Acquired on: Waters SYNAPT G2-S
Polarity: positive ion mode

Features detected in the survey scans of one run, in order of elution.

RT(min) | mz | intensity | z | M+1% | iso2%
0.38 | 131.9301 | 3.8e2 | - | - | -
0.38 | 324.8360 | 3.4e2 | - | - | -
0.52 | 170.9783 | 3.9e2 | - | - | -
0.63 | 130.0863 | 1.2e4 | - | - | -
0.71 | 143.0314 | 1.0e4 | - | - | -
0.78 | 484.1139 | 1.2e4 | - | - | -
0.78 | 180.9038 | 7.5e3 | - | - | -
0.78 | 208.0871 | 7.2e3 | - | - | -
0.78 | 162.0757 | 2.6e3 | - | - | -
0.78 | 232.9578 | 1.5e3 | - | - | -
0.86 | 100.0760 | 5.4e3 | - | - | -
0.86 | 116.0708 | 3.9e3 | - | - | -
0.86 | 132.1020 | 2.8e3 | - | - | -
0.92 | 298.9920 | 4.0e3 | - | - | -
1.01 | 588.1869 | 1.2e4 | - | - | -
1.01 | 125.0000 | 1.1e4 | - | - | -
1.01 | 126.0224 | 1.1e4 | - | - | -
1.01 | 399.1423 | 6.9e3 | - | - | -
1.01 | 283.0177 | 6.6e3 | - | - | -
1.01 | 512.0989 | 5.5e3 | - | - | -
1.01 | 298.0968 | 4.3e3 | - | - | -
1.01 | 219.0470 | 4.1e3 | - | - | -
1.01 | 195.0027 | 3.2e3 | - | - | -
1.01 | 320.9732 | 2.8e3 | - | - | -
1.01 | 129.1024 | 2.1e3 | - | - | -
1.01 | 189.1231 | 1.4e3 | - | - | -
1.07 | 489.1127 | 1.1e4 | - | - | -
1.07 | 346.0404 | 9.0e3 | - | - | -
1.07 | 144.0657 | 7.4e3 | - | - | -
1.07 | 145.0497 | 7.0e3 | - | - | -
1.07 | 402.0190 | 6.3e3 | - | - | -
1.07 | 362.0131 | 6.1e3 | - | - | -
1.07 | 427.0937 | 5.3e3 | - | - | -
1.07 | 298.0511 | 4.1e3 | - | - | -
1.07 | 148.0609 | 3.7e3 | - | - | -
1.07 | 424.0011 | 2.2e3 | - | - | -
1.07 | 193.9301 | 2.0e3 | - | - | -
1.07 | 376.1154 | 1.9e3 | - | - | -
1.07 | 161.0561 | 1.8e3 | - | - | -
1.07 | 246.0926 | 1.7e3 | - | - | -
